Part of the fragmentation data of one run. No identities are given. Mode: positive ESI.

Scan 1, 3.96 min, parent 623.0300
m/z (Th)	Intensity
230.1154	68
289.9428	85
331.9523	79
351.9563	60
353.9537	40
393.9697	144
413.9761	142
415.9723	116
455.9867	165
457.9819	89
475.9918	163
477.9861	351
478.9821	57
527.1952	61
540.0048	902
541.0087	131
558.0168	257
623.0302	999

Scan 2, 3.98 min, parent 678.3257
m/z (Th)	Intensity
120.0797	116
185.0949	179
211.1459	155
212.0999	229
213.1230	497
227.1044	113
229.1541	999
230.1157	275
230.1604	237
244.1262	129
270.1088	136
326.2064	446
341.1751	194
353.1311	150
440.2600	221
467.2601	113
534.2098	118
678.3256	158

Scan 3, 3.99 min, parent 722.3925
m/z (Th)	Intensity
103.1125	86
130.0548	82
212.1046	101
215.1457	97
226.1178	118
229.1546	404
230.1133	324
244.1295	202
323.1683	75
326.2086	77
343.1924	119
428.2187	293
440.2493	344
442.2415	100
542.2949	75
622.0229	75
647.2953	102
722.3981	999

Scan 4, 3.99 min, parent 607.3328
m/z (Th)	Intensity
104.0541	65
116.0687	74
136.0738	139
183.1059	69
183.1485	166
200.1388	70
211.1432	145
213.0896	72
213.1240	70
215.1353	119
217.1360	79
229.1549	121
230.1139	999
231.1178	103
244.1319	106
245.1110	105
337.2195	77
408.1871	108

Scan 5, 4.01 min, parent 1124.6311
m/z (Th)	Intensity
230.1166	16
344.1824	38
454.2380	17
455.2624	32
472.2364	65
473.2418	22
583.3203	67
584.3336	20
594.3231	35
781.4590	207
782.4640	120
783.4678	24
827.4330	20
881.5207	19
926.4990	340
927.5011	155
928.4998	63
1124.6342	999

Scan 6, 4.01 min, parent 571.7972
m/z (Th)	Intensity
118.0867	134
171.1494	584
172.1509	119
199.1084	271
199.1436	729
227.1029	503
228.1061	91
229.1546	100
230.1136	480
245.1155	150
326.1744	115
337.2232	98
342.1821	116
344.1814	999
345.1844	213
455.2644	179
474.7443	487
475.2442	217

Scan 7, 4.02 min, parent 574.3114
m/z (Th)	Intensity
118.0858	163
171.1492	724
172.1519	98
199.1078	185
199.1445	569
200.1463	106
227.1024	374
229.1547	97
230.1136	307
245.1199	118
342.1810	92
344.1816	759
345.1835	197
426.2200	163
455.2661	160
474.7439	999
475.2446	404
475.7476	135

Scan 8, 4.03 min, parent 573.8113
m/z (Th)	Intensity
118.0861	158
171.1490	999
199.1066	283
199.1443	751
227.1027	543
229.1180	137
230.1137	185
245.1159	173
326.1715	139
342.1837	140
344.1816	976
345.1833	196
425.2123	107
426.2160	200
455.2643	217
474.7450	985
475.2455	505
475.7455	159

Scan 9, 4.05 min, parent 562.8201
m/z (Th)	Intensity
118.0862	159
171.1495	467
199.1073	366
199.1441	364
227.1024	603
229.1183	145
245.1153	205
247.1297	92
292.1657	103
326.1718	159
342.1809	185
344.1816	999
345.1844	184
427.2688	79
455.2665	283
472.2905	131
486.2707	72
555.3260	107

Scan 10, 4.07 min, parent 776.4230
m/z (Th)	Intensity
148.0609	53
199.1549	41
215.1324	55
229.1555	101
230.1108	133
244.1328	108
245.1140	999
246.1178	135
331.1630	55
583.3297	83
608.3320	58
626.3546	66
627.3485	63
707.4027	41
725.4260	290
726.4160	95
727.4430	48
776.4270	52

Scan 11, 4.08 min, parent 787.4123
m/z (Th)	Intensity
195.0745	81
213.1221	126
215.1402	108
230.1132	303
244.1276	78
245.1144	999
246.1205	151
247.1147	74
331.1557	176
344.1830	149
583.3156	188
588.3011	81
626.3471	83
697.4402	74
707.3990	91
725.4139	251
726.4240	126
787.4098	97

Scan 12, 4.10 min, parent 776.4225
m/z (Th)	Intensity
230.1108	53
231.1167	29
244.1243	44
245.1115	999
246.1155	97
296.1984	37
331.1622	33
373.1630	31
527.2783	35
583.3216	116
584.3178	56
626.3544	48
627.3401	31
707.3998	62
708.4045	42
725.4177	286
726.4216	103
776.4279	29

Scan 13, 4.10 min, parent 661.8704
m/z (Th)	Intensity
101.0709	29
148.0588	26
229.1519	44
230.1160	53
242.1507	43
244.1263	30
245.1134	999
246.1171	172
344.1808	29
355.1613	60
369.2435	26
397.2399	73
398.2487	27
455.2607	51
478.2937	33
496.3089	108
583.3232	66
593.3675	24

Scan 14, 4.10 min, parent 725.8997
m/z (Th)	Intensity
182.1247	57
215.1390	80
229.1586	110
230.1157	202
244.1294	208
245.1157	999
246.1119	54
315.1981	56
395.2698	90
428.2148	71
507.2734	90
583.3295	107
606.3750	107
624.3730	124
625.3817	124
682.3870	54
698.3903	53
724.3834	80

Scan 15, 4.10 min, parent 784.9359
m/z (Th)	Intensity
213.1226	122
229.1497	74
230.1198	135
237.1291	76
244.1355	106
245.1163	999
246.1158	79
331.1598	80
341.2343	50
356.1494	51
395.2702	61
397.2444	58
583.3182	97
583.3395	95
626.3554	164
707.4058	77
725.4287	344
726.4102	147

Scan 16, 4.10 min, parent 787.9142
m/z (Th)	Intensity
213.1279	233
228.1336	69
230.1135	456
244.1277	159
245.1132	999
246.1193	72
247.1297	110
263.1348	73
331.1598	158
344.1835	121
395.2731	68
472.2787	76
583.3123	113
608.3393	86
707.4048	186
725.4240	198
726.4166	139
727.4210	83

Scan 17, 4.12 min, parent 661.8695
m/z (Th)	Intensity
101.0735	20
242.1491	33
245.1130	999
246.1164	140
247.1204	21
298.1774	46
342.1817	37
344.1767	33
345.1841	26
356.1463	23
397.2453	56
398.2464	24
455.2637	24
496.3139	102
497.3155	25
555.3240	21
583.3230	101
584.3286	44

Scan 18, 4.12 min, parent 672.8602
m/z (Th)	Intensity
86.0922	57
199.1082	126
199.1440	105
215.1387	67
227.0978	63
229.1495	109
245.1142	999
254.1474	56
298.1829	105
344.1827	67
397.2439	87
455.2657	53
473.2788	389
474.2736	53
496.3073	126
497.3091	99
583.3204	102
585.3343	68

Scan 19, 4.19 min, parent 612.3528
m/z (Th)	Intensity
136.0796	182
171.1504	310
174.0636	168
199.1095	266
199.1440	853
200.1483	259
227.1019	432
245.1152	842
259.1592	167
287.1494	279
288.1534	211
298.2111	187
342.1766	160
344.1815	999
395.2666	293
455.2629	176
583.3249	290
584.3304	225

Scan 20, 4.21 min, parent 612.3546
m/z (Th)	Intensity
171.1496	282
199.1073	148
199.1446	999
200.1471	90
227.1027	401
229.1179	82
245.1135	202
247.1263	85
259.1522	76
296.1966	131
298.2132	269
326.1696	95
342.1803	85
344.1806	728
345.1886	130
455.2661	98
583.3237	331
584.3258	158

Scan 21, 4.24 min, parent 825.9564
m/z (Th)	Intensity
227.1035	130
230.1132	121
245.1162	93
296.1977	117
331.1605	137
344.1839	999
345.1846	319
346.1914	124
472.2499	112
496.3325	98
583.3259	177
584.3265	92
707.4102	221
708.4218	155
709.4135	97
725.4178	928
726.4221	600
727.4306	140

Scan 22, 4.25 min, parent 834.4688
m/z (Th)	Intensity
227.1045	95
230.1131	250
244.1292	149
245.1141	109
331.1610	195
344.1818	999
345.1834	132
395.2631	57
472.2449	75
527.2823	47
583.3254	114
626.3525	99
627.3536	45
707.4062	164
708.4054	102
725.4193	574
726.4181	191
727.4229	55

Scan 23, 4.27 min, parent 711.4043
m/z (Th)	Intensity
86.0944	36
199.1064	83
227.1023	268
229.1576	29
245.1177	33
247.1288	39
296.2000	30
298.1794	55
344.1821	999
345.1853	142
346.1903	31
397.2427	88
454.2321	26
472.2443	39
496.3146	185
497.3150	48
583.3234	119
584.3278	57

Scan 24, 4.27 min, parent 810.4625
m/z (Th)	Intensity
141.0535	73
213.0841	61
229.1270	53
230.1130	69
244.1231	77
245.1186	140
344.1829	162
355.1616	58
360.1938	999
361.1948	161
365.0989	54
459.2592	78
535.3338	71
566.2870	54
644.0052	54

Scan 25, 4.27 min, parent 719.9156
m/z (Th)	Intensity
227.1021	110
244.1292	94
245.1129	259
246.1157	87
296.1936	63
298.1765	74
342.1720	51
344.1822	999
345.1836	163
346.1801	64
397.2386	116
398.2451	51
455.2608	83
496.3102	162
508.2791	96
510.2918	55
583.3260	128
584.3313	85

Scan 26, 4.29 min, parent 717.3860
m/z (Th)	Intensity
101.0707	50
197.1324	51
227.1046	49
245.1145	999
246.1155	124
310.1414	51
344.1758	61
373.1700	47
381.2116	111
409.2074	277
410.2189	52
480.2813	107
508.2768	460
509.2792	96
583.3239	272
584.3277	123
607.3446	211
608.3421	52

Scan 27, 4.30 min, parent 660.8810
m/z (Th)	Intensity
86.0974	64
197.1263	89
198.1290	82
227.1036	283
229.1544	65
244.1310	91
245.1203	68
247.1282	112
296.1967	288
302.1476	52
344.1819	999
345.1847	183
395.2631	75
396.2730	56
454.2309	60
472.2865	61
583.3194	138
584.3318	60

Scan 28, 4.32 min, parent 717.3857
m/z (Th)	Intensity
169.1321	38
245.1136	999
246.1160	76
310.1401	52
342.1809	40
373.1705	26
381.2135	82
382.2190	34
409.2078	265
410.2098	48
455.2628	51
480.2852	70
508.2766	401
509.2815	86
583.3235	309
584.3251	112
607.3472	242
608.3467	75

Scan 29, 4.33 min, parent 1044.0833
m/z (Th)	Intensity
245.1137	999
246.1189	122
299.1192	49
356.1525	67
373.1667	138
455.2567	64
486.2784	65
583.2789	56
583.3223	85
585.3242	49
765.4536	63
827.4329	557
828.4324	189
829.4867	53
926.4850	90
1002.4338	60
1026.5790	50
1044.0836	49

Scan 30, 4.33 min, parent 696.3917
m/z (Th)	Intensity
148.0598	47
183.1103	97
197.1333	54
200.1394	348
230.1106	56
245.1148	999
246.1221	131
260.1027	60
314.1801	55
342.1862	94
360.1861	48
373.1825	90
427.2725	47
455.2628	127
583.3243	255
584.3215	123
638.3459	52
682.4040	58

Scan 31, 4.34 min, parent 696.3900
m/z (Th)	Intensity
200.1393	447
201.1429	74
228.1330	144
229.1472	37
244.1284	33
245.1143	999
246.1158	82
314.1956	43
342.1817	49
344.1798	50
373.1832	38
455.2716	100
472.2914	58
555.3351	41
583.3239	262
584.3279	48
638.3445	49
682.3911	32

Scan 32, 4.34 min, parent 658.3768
m/z (Th)	Intensity
115.0855	76
187.1081	85
207.1184	63
213.1384	63
229.1579	134
245.1141	999
292.1609	63
296.2029	97
342.1762	104
344.1916	114
358.2206	75
373.1830	75
395.2684	73
428.2731	65
455.2651	75
472.2907	71
583.3275	209
584.3397	64

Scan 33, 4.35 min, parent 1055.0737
m/z (Th)	Intensity
245.1124	999
246.1313	43
330.2052	51
373.1662	85
441.2537	47
486.2437	71
583.3261	75
827.4393	376
828.4349	199
829.4247	51
862.9463	46
879.2019	44
1043.6278	57
1044.0859	111
1051.5598	71
1052.5575	51
1055.0699	112

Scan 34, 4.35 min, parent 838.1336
m/z (Th)	Intensity
229.1508	62
245.1137	999
246.1147	139
247.1165	45
344.1793	44
373.1738	57
395.2634	47
453.2565	56
583.3270	177
635.3634	84
636.3309	38
638.3279	43
644.0111	42
653.3580	171
654.3643	85
655.3746	62
827.4404	61
828.4333	52

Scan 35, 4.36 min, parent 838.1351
m/z (Th)	Intensity
245.1125	999
246.1174	151
356.1428	33
373.1746	52
453.2505	32
455.2676	49
456.2618	32
555.3331	43
583.3197	213
584.3252	70
635.3434	33
637.3447	41
638.3275	35
644.0075	35
653.3569	211
654.3610	88
827.4258	78
828.4537	46

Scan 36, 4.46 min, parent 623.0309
m/z (Th)	Intensity
289.9418	76
331.9529	126
351.9614	118
354.9423	43
393.9722	216
395.9665	47
413.9799	157
415.9743	168
455.9879	196
457.9802	65
475.9947	239
477.9912	388
478.9883	46
540.0074	999
541.0098	95
558.0181	375
559.0219	47
623.0338	914

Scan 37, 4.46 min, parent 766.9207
m/z (Th)	Intensity
169.1355	84
227.1024	183
310.1413	89
344.1813	999
345.1849	214
381.2112	105
409.2059	385
410.2113	93
455.2623	139
472.2402	96
480.2798	121
508.2726	871
509.2797	312
579.3514	87
583.3210	436
584.3286	134
607.3444	618
608.3500	288

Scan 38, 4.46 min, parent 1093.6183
m/z (Th)	Intensity
245.1132	34
298.1828	34
344.1795	999
345.1816	214
346.1877	60
468.0807	36
472.2357	88
473.2364	47
583.3184	46
585.3326	88
865.4642	50
926.4958	432
927.4854	225
928.4955	95
1025.5563	42

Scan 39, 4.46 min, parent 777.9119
m/z (Th)	Intensity
227.1001	71
229.1257	94
244.1246	79
296.1959	95
344.1840	760
345.1875	155
381.2112	294
395.2544	69
409.2116	128
410.1990	102
508.2778	999
509.2897	146
583.3250	289
584.3324	95
607.3492	604
608.3492	268
609.3438	87
629.3234	88

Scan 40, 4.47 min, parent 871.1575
m/z (Th)	Intensity
197.1287	132
227.1057	259
244.1309	106
245.1150	81
247.1273	63
296.1890	76
344.1826	999
345.1888	219
409.2355	66
472.2401	123
555.3349	86
583.3196	262
635.3549	68
636.3484	99
638.3484	103
653.3610	559
654.3660	131
655.3668	68

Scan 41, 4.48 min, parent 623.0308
m/z (Th)	Intensity
289.9434	45
290.9289	42
331.9538	90
351.9612	71
353.9563	58
393.9699	197
413.9776	153
415.9728	140
455.9875	179
457.9817	78
475.9943	165
477.9894	359
478.9930	53
540.0051	999
541.0093	124
558.0150	311
559.0175	44
623.0317	909

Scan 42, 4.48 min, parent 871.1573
m/z (Th)	Intensity
226.1207	42
227.1048	148
228.1002	57
253.1414	52
276.1664	44
344.1826	999
345.1930	55
346.1858	42
453.2451	78
472.2412	65
583.3225	138
584.3227	43
635.3457	48
636.3623	45
638.3434	47
653.3623	230
654.3562	102
655.3716	44

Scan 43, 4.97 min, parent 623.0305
m/z (Th)	Intensity
269.9362	42
287.9467	40
289.9417	52
290.9271	44
331.9556	118
351.9592	72
353.9560	49
393.9714	202
413.9777	120
415.9718	102
455.9882	198
457.9842	57
475.9942	165
477.9889	437
540.0062	999
541.0108	111
558.0170	285
623.0308	884

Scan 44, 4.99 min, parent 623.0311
m/z (Th)	Intensity
269.9372	46
289.9423	76
331.9541	152
351.9586	75
353.9553	49
393.9711	239
395.9659	65
413.9760	115
415.9696	162
455.9878	144
457.9838	54
475.9940	201
477.9901	414
478.9911	62
540.0059	999
541.0096	136
558.0158	295
623.0319	940

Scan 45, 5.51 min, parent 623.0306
m/z (Th)	Intensity
287.9496	44
289.9442	49
290.9253	41
331.9514	118
351.9581	71
393.9704	187
413.9751	135
415.9758	120
455.9877	135
457.9818	57
475.9923	205
477.9892	332
478.9883	48
540.0062	880
541.0112	99
558.0165	268
559.0223	41
623.0323	999

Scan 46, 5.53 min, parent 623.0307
m/z (Th)	Intensity
125.9920	47
289.9444	64
331.9526	116
351.9586	75
352.9484	39
353.9578	52
393.9709	224
413.9764	123
415.9752	146
455.9875	183
457.9850	55
475.9936	179
477.9887	401
478.9861	51
540.0060	999
541.0091	127
558.0167	357
623.0335	812

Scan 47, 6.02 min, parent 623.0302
m/z (Th)	Intensity
287.9479	52
331.9517	122
351.9605	102
352.9470	54
353.9544	74
393.9715	192
413.9760	150
415.9716	168
455.9865	160
457.9852	63
475.9929	225
477.9880	436
478.9830	59
540.0062	999
541.0085	103
558.0164	273
559.0132	46
623.0314	996

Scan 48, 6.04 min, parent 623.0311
m/z (Th)	Intensity
289.9435	73
291.9379	61
331.9530	92
333.9506	65
351.9608	88
353.9590	51
373.9614	47
393.9708	226
413.9770	131
415.9742	161
455.9865	184
475.9938	225
477.9900	361
478.9955	66
540.0058	999
541.0081	149
558.0162	369
623.0326	909

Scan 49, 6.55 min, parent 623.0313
m/z (Th)	Intensity
291.9402	45
331.9536	135
349.9608	41
351.9597	80
352.9460	42
393.9718	218
395.9672	54
413.9792	124
415.9709	162
455.9882	176
457.9795	65
475.9926	206
477.9901	402
478.9834	53
540.0040	999
541.0082	94
558.0154	332
623.0307	784

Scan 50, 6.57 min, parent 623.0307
m/z (Th)	Intensity
289.9445	55
290.9272	50
331.9544	78
351.9652	77
373.9646	47
393.9693	159
395.9721	60
413.9792	107
415.9724	111
455.9878	179
457.9844	70
475.9930	161
477.9881	341
478.9930	48
540.0056	999
541.0095	104
558.0157	276
623.0331	793

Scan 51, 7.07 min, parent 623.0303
m/z (Th)	Intensity
289.9441	58
290.9265	46
291.9377	50
331.9540	104
351.9581	73
353.9558	59
373.9596	46
393.9706	199
413.9785	109
415.9728	114
455.9881	162
475.9925	212
477.9900	397
478.9950	49
540.0052	939
541.0095	130
558.0184	282
623.0334	999

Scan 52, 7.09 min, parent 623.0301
m/z (Th)	Intensity
269.9356	55
289.9464	44
329.9555	45
331.9530	87
351.9602	68
353.9527	41
393.9741	188
413.9816	109
415.9715	96
455.9893	159
457.9838	58
475.9936	216
477.9895	354
478.9899	44
540.0060	999
541.0101	113
558.0168	341
623.0308	925

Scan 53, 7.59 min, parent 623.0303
m/z (Th)	Intensity
289.9408	55
291.9383	43
329.9565	50
331.9526	111
351.9615	73
353.9599	71
393.9706	190
395.9674	41
413.9767	148
415.9746	141
455.9902	203
475.9933	173
477.9881	433
478.9890	46
540.0054	827
541.0058	99
558.0153	276
623.0313	999

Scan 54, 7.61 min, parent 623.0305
m/z (Th)	Intensity
289.9449	54
291.9389	44
331.9529	87
351.9615	90
353.9575	55
393.9687	188
395.9685	55
413.9733	152
415.9738	134
455.9873	191
457.9849	80
475.9940	156
477.9900	367
478.9869	59
540.0057	992
541.0114	130
558.0187	331
623.0335	999

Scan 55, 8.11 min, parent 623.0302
m/z (Th)	Intensity
289.9411	53
291.9468	43
331.9556	141
333.9524	46
351.9576	86
393.9692	202
395.9680	49
413.9789	106
415.9716	141
455.9859	216
457.9810	70
475.9962	250
477.9908	387
478.9789	51
540.0051	999
541.0087	134
558.0161	331
623.0316	944

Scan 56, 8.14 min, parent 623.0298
m/z (Th)	Intensity
289.9430	86
291.9376	50
331.9551	126
349.9626	48
351.9608	94
353.9568	50
391.9839	58
393.9699	195
413.9776	176
415.9722	159
455.9875	128
475.9957	229
477.9905	496
540.0071	999
541.0187	128
558.0207	341
559.0234	66
623.0338	926

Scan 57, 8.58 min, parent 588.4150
m/z (Th)	Intensity
207.9742	256
219.0795	188
247.0218	176
588.4145	999

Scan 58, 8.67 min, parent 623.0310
m/z (Th)	Intensity
125.9916	66
274.9336	50
289.9451	96
290.9297	52
331.9507	91
351.9563	58
393.9722	211
413.9756	127
415.9753	111
455.9839	212
457.9931	54
475.9915	234
477.9875	424
478.9888	69
540.0054	999
541.0108	86
558.0187	222
623.0324	951

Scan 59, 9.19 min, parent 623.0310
m/z (Th)	Intensity
290.9306	79
311.9453	53
331.9540	131
351.9594	79
353.9612	62
393.9675	219
395.9648	88
413.9746	157
415.9689	110
455.9880	245
475.9972	187
477.9901	527
478.9907	59
540.0079	999
541.0093	88
558.0117	337
559.0187	68
623.0330	990

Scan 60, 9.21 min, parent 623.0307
m/z (Th)	Intensity
125.9895	48
289.9431	49
329.9602	38
331.9565	92
351.9639	68
354.9432	52
393.9742	160
413.9794	75
415.9714	124
455.9922	209
457.9841	45
475.9913	138
477.9908	316
478.9931	44
540.0064	849
541.0098	179
558.0158	264
623.0353	999

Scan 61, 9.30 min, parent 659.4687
m/z (Th)	Intensity
659.4702	999

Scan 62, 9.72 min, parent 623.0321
m/z (Th)	Intensity
269.9351	51
289.9419	50
331.9536	137
351.9595	106
353.9550	53
393.9715	216
413.9767	116
415.9726	157
455.9886	186
457.9813	66
475.9939	237
477.9908	333
478.9894	50
540.0063	991
541.0093	166
558.0161	309
559.0136	51
623.0334	999

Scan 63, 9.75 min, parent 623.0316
m/z (Th)	Intensity
287.9473	52
331.9521	135
351.9593	91
353.9573	49
393.9712	198
395.9677	46
413.9789	136
415.9727	159
416.9549	53
455.9893	187
457.9845	59
475.9951	222
477.9881	434
540.0059	999
541.0094	140
558.0178	284
559.0215	42
623.0310	897

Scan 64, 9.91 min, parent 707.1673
m/z (Th)	Intensity
121.1006	81
136.1208	40
175.1435	36
223.0473	38
225.2204	35
248.0794	36
264.8413	42
303.0291	47
355.0688	55
357.0703	72
358.0650	77
359.0365	45
359.0734	56
375.0715	49
563.5002	71
564.2458	47
704.5071	38
707.1654	999

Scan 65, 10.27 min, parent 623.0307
m/z (Th)	Intensity
287.9503	55
289.9426	50
331.9539	80
351.9596	72
393.9716	189
395.9675	36
413.9796	117
415.9735	172
455.9874	164
457.9814	45
475.9942	227
477.9891	366
478.9930	37
540.0057	999
541.0076	131
558.0161	283
623.0325	985

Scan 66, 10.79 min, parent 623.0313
m/z (Th)	Intensity
289.9436	67
291.9389	47
329.9576	58
331.9534	88
351.9605	78
353.9534	47
393.9708	186
395.9666	56
413.9786	121
415.9737	102
455.9879	179
457.9826	62
475.9948	181
477.9907	406
540.0051	854
541.0071	137
558.0164	349
623.0323	999

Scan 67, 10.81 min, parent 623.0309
m/z (Th)	Intensity
289.9445	55
290.9277	66
331.9543	90
351.9602	82
353.9567	54
373.9640	59
393.9704	223
413.9756	128
415.9696	154
455.9886	182
457.9843	80
475.9944	194
477.9867	349
478.9913	52
540.0066	999
541.0113	134
558.0183	376
623.0322	981

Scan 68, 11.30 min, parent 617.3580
m/z (Th)	Intensity
157.9907	291
219.1714	999
306.0455	306
336.1270	899
451.0273	391
615.5798	879

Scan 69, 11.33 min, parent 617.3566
m/z (Th)	Intensity
219.1787	541
615.5751	999

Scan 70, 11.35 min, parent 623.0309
m/z (Th)	Intensity
289.9460	79
291.9427	55
309.9497	66
331.9534	96
351.9648	108
353.9568	50
393.9711	194
413.9782	189
415.9742	172
455.9928	142
475.9909	207
476.9931	51
477.9894	435
478.9890	101
540.0062	929
541.0156	81
558.0145	270
623.0296	999

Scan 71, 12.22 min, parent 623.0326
m/z (Th)	Intensity
202.9216	232
226.9501	504
236.0430	296
292.9349	240
331.9663	380
340.0489	256
352.8885	228
368.0300	232
370.9083	228
394.9631	248
455.9958	336
475.9988	396
477.9954	324
540.0103	999
623.0277	640

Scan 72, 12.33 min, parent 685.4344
m/z (Th)	Intensity
162.0462	36
685.4363	999

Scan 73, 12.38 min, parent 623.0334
m/z (Th)	Intensity
274.9306	275
282.0351	280
477.9994	400
490.9934	285
540.0104	425
558.0181	574
623.0286	999

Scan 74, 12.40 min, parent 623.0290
m/z (Th)	Intensity
210.9182	217
226.9550	340
307.9504	203
309.9522	284
456.0036	210
477.9920	621
540.0033	971
623.0278	999

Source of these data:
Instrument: maXis
This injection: setting: bioreactor; time: 6 h
Project: Bile Acid Bioreactor Samples
